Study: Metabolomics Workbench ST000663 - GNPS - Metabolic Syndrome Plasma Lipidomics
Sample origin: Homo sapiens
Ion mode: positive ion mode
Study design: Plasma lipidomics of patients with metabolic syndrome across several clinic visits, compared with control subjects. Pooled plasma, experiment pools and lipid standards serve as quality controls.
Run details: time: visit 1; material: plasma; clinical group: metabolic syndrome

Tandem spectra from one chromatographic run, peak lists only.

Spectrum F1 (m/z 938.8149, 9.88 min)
    (938.8061, 100)
    (921.8120, 1)
    (921.7490, 7)
    (903.7369, 1)
    (843.7043, 1)
    (653.5625, 1)
    (651.5347, 1)
    (639.4988, 1)
    (629.5450, 3)
    (627.5323, 25)
    (625.5212, 3)
    (623.4990, 1)
    (603.5270, 1)
    (601.5232, 6)
    (599.5063, 1)
    (577.5197, 4)
    (339.2889, 1)
    (88.1133, 15)

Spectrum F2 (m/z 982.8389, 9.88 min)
    (982.8330, 100)
    (965.7955, 1)
    (965.7598, 5)
    (965.7270, 18)
    (924.7296, 1)
    (924.6952, 1)
    (923.6404, 1)
    (902.6212, 1)
    (900.7103, 17)
    (824.7023, 2)
    (656.5203, 1)
    (656.4924, 2)
    (487.4173, 3)
    (445.3687, 2)
    (430.3767, 2)
    (429.3701, 6)
    (369.3598, 1)
    (88.1136, 8)

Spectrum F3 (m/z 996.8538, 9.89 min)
    (996.8401, 100)
    (979.8464, 6)
    (979.7188, 9)
    (979.7057, 10)
    (979.3207, 6)
    (900.7169, 8)
    (859.6981, 7)
    (671.4915, 15)
    (671.4596, 7)
    (597.4738, 6)
    (370.1229, 11)
    (369.1095, 6)
    (296.1107, 8)
    (295.1012, 17)
    (222.0837, 7)
    (221.0834, 23)
    (119.0317, 9)
    (102.1294, 14)

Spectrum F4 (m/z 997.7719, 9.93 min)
    (997.7823, 98)
    (937.7056, 18)
    (937.6565, 12)
    (824.6887, 21)
    (823.6843, 11)
    (488.4241, 15)
    (429.3727, 100)
    (428.3630, 15)
    (370.1186, 9)
    (369.1194, 10)
    (298.1022, 7)
    (297.1041, 10)
    (296.1013, 12)
    (295.1035, 18)
    (283.0497, 7)
    (223.0856, 8)
    (222.0844, 13)
    (221.0820, 25)

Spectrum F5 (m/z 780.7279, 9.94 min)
    (778.1965, 6)
    (763.6797, 6)
    (745.6193, 16)
    (597.4813, 5)
    (591.5275, 11)
    (577.5181, 27)
    (563.5021, 80)
    (549.4849, 32)
    (537.4834, 26)
    (535.4712, 79)
    (523.4695, 11)
    (521.4573, 100)
    (509.4553, 76)
    (507.4390, 72)
    (495.4421, 31)
    (493.4246, 18)
    (492.3355, 5)
    (481.4232, 100)

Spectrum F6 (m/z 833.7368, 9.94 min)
    (816.7559, 8)
    (816.6984, 8)
    (746.6114, 16)
    (603.5360, 11)
    (601.5183, 83)
    (576.5126, 7)
    (575.4985, 54)
    (573.4885, 74)
    (557.4545, 8)
    (549.4894, 10)
    (547.5020, 7)
    (547.4667, 79)
    (545.4521, 56)
    (523.4587, 16)
    (521.4542, 100)
    (519.4366, 79)
    (265.2506, 5)
    (59.0629, 25)

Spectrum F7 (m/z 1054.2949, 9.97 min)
    (1054.2924, 100)
    (1050.5167, 2)
    (1037.2566, 3)
    (823.6838, 2)
    (797.6721, 4)
    (769.6337, 3)
    (577.1153, 8)
    (503.1255, 1)
    (503.1026, 7)
    (429.0869, 5)
    (369.1205, 2)
    (355.0692, 16)
    (341.0184, 3)
    (295.1032, 2)
    (281.0500, 6)
    (221.0840, 5)
    (185.0755, 3)
    (184.0744, 18)

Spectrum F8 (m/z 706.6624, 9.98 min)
    (647.5471, 39)
    (409.4041, 23)
    (409.3849, 100)
    (327.3031, 28)
    (316.2799, 21)
    (271.2457, 6)
    (257.2251, 18)
    (245.2280, 12)
    (217.1980, 62)
    (203.1793, 85)
    (189.1659, 11)
    (184.0715, 57)
    (173.1300, 30)
    (163.1503, 10)
    (149.1379, 14)
    (121.1075, 13)
    (109.1018, 30)
    (93.0724, 11)

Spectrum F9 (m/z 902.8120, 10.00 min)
    (902.8109, 100)
    (899.9028, 1)
    (885.6993, 14)
    (884.8247, 1)
    (842.7058, 2)
    (815.6893, 2)
    (629.5446, 1)
    (615.5217, 1)
    (603.5279, 1)
    (603.4709, 2)
    (601.5156, 9)
    (591.5269, 1)
    (589.5106, 1)
    (577.5192, 8)
    (575.4908, 3)
    (456.3851, 3)
    (102.1290, 28)
    (88.1136, 5)

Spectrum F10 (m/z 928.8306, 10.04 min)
    (928.8261, 100)
    (911.7178, 13)
    (893.6290, 2)
    (863.5786, 1)
    (847.5656, 1)
    (835.5206, 1)
    (831.5284, 2)
    (603.5322, 8)
    (601.5104, 2)
    (599.5090, 1)
    (593.2645, 1)
    (102.1290, 42)
    (88.1137, 1)

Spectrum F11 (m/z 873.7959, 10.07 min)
    (856.7368, 100)
    (855.7339, 7)
    (838.7254, 13)
    (786.6013, 5)
    (604.5266, 6)
    (603.5267, 6)
    (602.5110, 35)
    (601.5089, 38)
    (600.4989, 69)
    (599.4950, 59)
    (598.4896, 28)
    (578.5112, 50)
    (577.5090, 64)
    (576.4998, 100)
    (575.4941, 98)
    (574.4883, 62)
    (573.4811, 26)
    (572.4725, 7)

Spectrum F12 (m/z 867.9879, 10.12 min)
    (621.5019, 15)
    (607.5526, 16)
    (599.5070, 18)
    (597.4837, 10)
    (594.5192, 16)
    (593.5118, 10)
    (580.5458, 33)
    (580.5227, 51)
    (579.5277, 100)
    (578.5285, 34)
    (578.5093, 15)
    (577.5283, 10)
    (570.5818, 10)
    (552.5092, 23)
    (550.5246, 30)
    (550.4987, 22)
    (89.1166, 26)
    (88.1132, 65)

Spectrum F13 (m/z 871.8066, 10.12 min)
    (854.7304, 89)
    (836.7198, 14)
    (602.5208, 15)
    (600.5065, 39)
    (599.5027, 18)
    (598.4911, 89)
    (597.4871, 44)
    (578.5217, 14)
    (577.5176, 8)
    (576.5058, 100)
    (575.5029, 59)
    (574.4908, 89)
    (573.4875, 51)
    (572.4750, 24)
    (571.4711, 13)
    (550.4915, 19)
    (549.4881, 11)
    (261.2219, 9)

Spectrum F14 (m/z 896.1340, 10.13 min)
    (879.7402, 48)
    (878.7236, 37)
    (650.5214, 10)
    (624.5055, 22)
    (623.5020, 14)
    (622.4881, 20)
    (601.5175, 53)
    (600.5042, 14)
    (599.5007, 100)
    (598.4860, 13)
    (597.4866, 52)
    (596.4711, 12)
    (576.5011, 23)
    (575.5003, 19)
    (574.4927, 22)
    (573.4828, 19)
    (550.4894, 91)
    (549.4871, 52)

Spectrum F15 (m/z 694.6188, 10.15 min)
    (677.5853, 10)
    (595.5099, 3)
    (579.5332, 100)
    (471.3913, 3)
    (457.3651, 7)
    (417.3389, 3)
    (219.1349, 2)
    (191.1793, 3)
    (153.0905, 2)

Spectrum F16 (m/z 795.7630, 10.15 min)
    (778.7031, 4)
    (606.5484, 3)
    (578.5208, 61)
    (577.5165, 23)
    (552.5070, 12)
    (551.4969, 5)
    (550.4896, 69)
    (549.4858, 31)
    (524.4740, 36)
    (523.4695, 18)
    (522.4580, 100)
    (521.4554, 55)
    (496.4418, 75)
    (495.4379, 45)
    (494.4299, 4)
    (493.4234, 3)
    (265.2549, 2)
    (239.2356, 2)

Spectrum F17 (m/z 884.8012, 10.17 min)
    (867.7403, 46)
    (849.7284, 5)
    (625.5179, 4)
    (613.5172, 2)
    (601.5172, 9)
    (599.5019, 63)
    (597.4855, 14)
    (589.5170, 32)
    (587.5017, 100)
    (585.4863, 22)
    (561.4864, 3)
    (263.2354, 3)
    (261.2218, 3)

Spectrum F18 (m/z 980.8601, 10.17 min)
    (980.8559, 100)
    (963.7252, 22)
    (962.7272, 1)
    (945.7889, 2)
    (901.7279, 3)
    (851.7300, 1)
    (846.7453, 1)
    (655.4930, 2)
    (655.4738, 1)
    (587.5114, 2)
    (445.3687, 1)
    (430.3754, 2)
    (291.2301, 2)
    (102.1285, 38)
    (60.0833, 1)

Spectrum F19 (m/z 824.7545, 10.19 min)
    (824.7449, 100)
    (606.5479, 2)
    (579.5136, 9)
    (578.5082, 16)
    (577.5104, 9)
    (576.5173, 3)
    (551.4903, 12)
    (550.4863, 9)
    (550.4605, 3)
    (549.4695, 9)
    (548.4800, 3)
    (527.4713, 5)
    (526.4827, 13)
    (525.4702, 13)
    (524.4695, 12)
    (523.4666, 5)
    (522.4573, 3)
    (494.4330, 2)

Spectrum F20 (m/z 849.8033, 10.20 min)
    (832.7361, 29)
    (604.5275, 50)
    (603.5233, 53)
    (602.5192, 23)
    (601.5121, 10)
    (578.5114, 51)
    (577.5092, 65)
    (576.4989, 81)
    (575.4937, 79)
    (574.4888, 33)
    (573.4803, 13)
    (552.4956, 72)
    (551.4926, 100)
    (550.4865, 95)
    (549.4792, 74)
    (548.4738, 30)
    (547.4688, 13)
    (263.2350, 4)

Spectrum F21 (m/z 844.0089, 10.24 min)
    (826.7983, 100)
    (756.5739, 38)
    (756.5433, 51)
    (598.6017, 79)
    (572.5782, 64)
    (563.5029, 33)
    (563.4778, 55)
    (549.4902, 33)
    (546.5693, 33)
    (546.5464, 33)
    (544.5499, 76)
    (523.4794, 21)
    (509.4581, 16)
    (184.0738, 6)
    (184.0657, 19)
    (165.0896, 18)

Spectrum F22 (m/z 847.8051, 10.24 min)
    (845.0285, 4)
    (830.7277, 26)
    (812.7134, 6)
    (604.5367, 5)
    (602.5213, 50)
    (601.5178, 21)
    (578.5195, 9)
    (577.5171, 4)
    (576.5055, 77)
    (575.5024, 38)
    (574.4905, 99)
    (573.4871, 50)
    (552.5062, 19)
    (551.5027, 12)
    (550.4901, 100)
    (549.4868, 57)
    (548.4749, 51)
    (547.4716, 29)

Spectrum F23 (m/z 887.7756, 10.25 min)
    (887.7687, 100)
    (872.7675, 9)
    (870.7624, 4)
    (855.7477, 21)
    (837.7313, 12)
    (786.5948, 9)
    (603.5358, 6)
    (601.5132, 36)
    (599.4998, 45)
    (577.5137, 26)
    (577.0725, 4)
    (575.4995, 49)
    (573.4835, 34)
    (337.2735, 5)
    (319.2714, 6)
    (313.2773, 5)
    (263.2375, 7)
    (59.0627, 5)

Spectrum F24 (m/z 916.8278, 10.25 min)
    (916.8201, 100)
    (913.8446, 1)
    (899.7632, 8)
    (617.5121, 2)
    (615.4970, 1)
    (605.5478, 39)
    (603.5341, 15)
    (601.5177, 4)
    (341.3058, 1)
    (88.1139, 22)

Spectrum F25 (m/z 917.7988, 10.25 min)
    (914.8852, 3)
    (900.7958, 12)
    (900.7643, 22)
    (899.8550, 3)
    (661.4310, 7)
    (637.4271, 12)
    (635.3959, 2)
    (618.5174, 4)
    (616.5009, 4)
    (606.5526, 100)
    (605.5479, 58)
    (604.5385, 40)
    (603.5301, 22)
    (602.5186, 15)
    (601.5237, 3)
    (575.4987, 5)
    (89.1181, 6)
    (88.1137, 59)

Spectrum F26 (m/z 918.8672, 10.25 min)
    (901.7739, 34)
    (883.7615, 20)
    (661.4258, 8)
    (619.5289, 10)
    (607.5529, 100)
    (606.5521, 93)
    (605.5540, 38)
    (604.5343, 31)
    (603.5384, 9)
    (603.5142, 12)
    (601.5265, 30)
    (601.4996, 14)
    (577.5216, 12)
    (576.5073, 9)
    (575.5059, 14)
    (102.1285, 64)
    (89.1165, 12)
    (88.1137, 86)

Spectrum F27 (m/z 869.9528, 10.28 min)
    (855.7309, 10)
    (855.7020, 3)
    (852.8351, 3)
    (782.5656, 100)
    (782.5422, 17)
    (599.5139, 11)
    (598.5898, 8)
    (577.5204, 6)
    (572.5809, 17)
    (551.4912, 11)
    (261.2255, 7)
    (250.2550, 4)
    (184.0709, 5)

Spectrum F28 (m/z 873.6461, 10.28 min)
    (870.9628, 3)
    (856.7428, 50)
    (855.7390, 8)
    (838.7300, 6)
    (602.5201, 20)
    (601.5162, 13)
    (600.5040, 84)
    (599.5010, 61)
    (578.5187, 26)
    (577.5159, 18)
    (576.5031, 100)
    (575.5010, 85)
    (574.4889, 35)
    (573.4849, 25)
    (337.2731, 2)
    (313.2734, 3)
    (263.2365, 5)
    (261.2209, 3)

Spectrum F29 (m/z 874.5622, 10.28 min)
    (857.7453, 23)
    (856.7391, 28)
    (839.7373, 2)
    (838.7318, 3)
    (603.5251, 6)
    (602.5189, 16)
    (601.5090, 35)
    (600.5048, 72)
    (599.5022, 29)
    (579.5215, 8)
    (578.5193, 22)
    (577.5096, 45)
    (576.5054, 100)
    (575.4998, 55)
    (574.4879, 28)
    (573.4857, 12)
    (263.2374, 3)
    (261.2225, 2)

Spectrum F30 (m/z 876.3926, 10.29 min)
    (858.7492, 60)
    (840.7328, 6)
    (604.5261, 13)
    (603.5214, 14)
    (602.5116, 70)
    (601.5056, 73)
    (600.5048, 34)
    (599.5023, 6)
    (580.5228, 18)
    (579.5203, 19)
    (578.5112, 89)
    (577.5064, 100)
    (576.5008, 73)
    (575.4939, 40)
    (574.4899, 14)
    (573.4822, 4)
    (264.2396, 3)
    (263.2319, 5)
